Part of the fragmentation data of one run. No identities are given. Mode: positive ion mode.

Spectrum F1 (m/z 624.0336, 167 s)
<moz>269.9383 290.9330 331.9545 351.9616 393.9713 413.9792 415.9724 455.9909 475.9906 477.9874 540.0049 541.0042 558.0123 622.0286 624.0303</moz>
<rel_int>2 2 3 2 5 3 3 3 4 6 16 2 6 100 2</rel_int>

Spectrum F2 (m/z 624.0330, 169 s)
<moz>274.9320 289.9453 331.9554 351.9617 393.9689 413.9758 415.9741 455.9849 475.9883 477.9872 540.0034 541.0071 558.0132 622.0291 624.0359</moz>
<rel_int>2 3 3 2 4 3 3 3 4 6 17 2 6 100 2</rel_int>

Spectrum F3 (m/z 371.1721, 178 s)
<moz>101.0560 111.0416 129.0543 201.0769 210.0555 226.0875 227.0937 229.0764 237.0827 253.0758 254.0808 255.0851 265.0706 269.1060 270.1082 296.0990 297.1296 307.1152 324.1239 325.1312 339.1449 371.1758</moz>
<rel_int>7 7 6 6 7 12 8 5 4 5 29 5 8 100 15 16 7 4 15 5 21 3</rel_int>

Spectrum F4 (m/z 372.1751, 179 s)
<moz>101.0585 111.0420 129.0509 201.0768 210.0543 211.0651 226.0862 227.0966 253.0775 254.0802 255.0807 265.0745 269.1052 270.1082 296.1013 297.1286 301.1271 307.1184 324.1212 325.1281 339.1480 340.1423</moz>
<rel_int>3 5 5 5 9 3 9 5 7 30 4 6 100 19 17 8 3 4 17 3 25 8</rel_int>

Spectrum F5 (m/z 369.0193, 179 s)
<moz>101.0553 111.0442 129.0546 130.0551 201.0771 210.0566 211.0717 226.0876 227.0922 242.1116 253.0801 254.0813 265.0722 269.1049 270.1084 279.1396 296.1083 297.1247 301.1224 307.1290 324.1208 339.1434</moz>
<rel_int>3 8 4 3 5 7 7 11 7 2 5 25 5 100 8 3 17 7 3 5 26 30</rel_int>

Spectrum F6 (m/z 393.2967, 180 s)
<moz>149.0282 228.9050 270.9982 278.9991 281.1789 288.9769 303.1991 319.2170 393.2978</moz>
<rel_int>6 7 8 8 7 7 11 5 100</rel_int>

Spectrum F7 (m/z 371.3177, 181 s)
<moz>101.0570 111.0443 113.0391 129.0537 201.0665 210.0739 211.0650 226.0838 227.0924 254.0802 255.0631 265.0621 269.1024 270.1033 296.1101 297.1114 297.9958 303.1833 317.9930 324.1241 339.1464 369.3065</moz>
<rel_int>61 38 7 12 8 6 12 19 16 21 9 8 100 23 20 17 10 6 9 15 18 11</rel_int>

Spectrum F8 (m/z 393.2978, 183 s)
<moz>281.1692 297.9909 331.1814 347.1777 393.2933</moz>
<rel_int>10 6 5 6 100</rel_int>

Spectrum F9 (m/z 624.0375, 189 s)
<moz>269.9397 289.9478 331.9544 351.9626 393.9707 413.9778 415.9734 455.9879 475.9942 477.9897 540.0038 541.0078 558.0151 622.0277</moz>
<rel_int>2 2 4 2 5 2 3 4 4 7 19 3 7 100</rel_int>

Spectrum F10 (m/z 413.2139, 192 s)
<moz>166.1164 207.0860 313.2204 319.1490 320.1587 337.1560 369.1978 381.1842 382.1598 413.2117</moz>
<rel_int>7 5 6 5 5 8 9 25 6 100</rel_int>

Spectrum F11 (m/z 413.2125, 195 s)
<moz>202.9932 266.9304 337.2051 349.1615 369.1656 381.2118 383.1851 388.2719 413.2164</moz>
<rel_int>9 5 7 17 6 7 7 7 100</rel_int>

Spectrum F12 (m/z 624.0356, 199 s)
<moz>245.9380 289.9488 331.9529 351.9616 393.9710 413.9743 415.9730 455.9868 475.9896 477.9880 540.0017 541.0001 558.0099 622.0276</moz>
<rel_int>2 3 3 3 5 3 2 3 5 6 19 2 6 100</rel_int>

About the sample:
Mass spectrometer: micrOTOF-Q II
Material: lymphostin
Run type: standard
Project: Marine Actinos including LomC and Lym standards
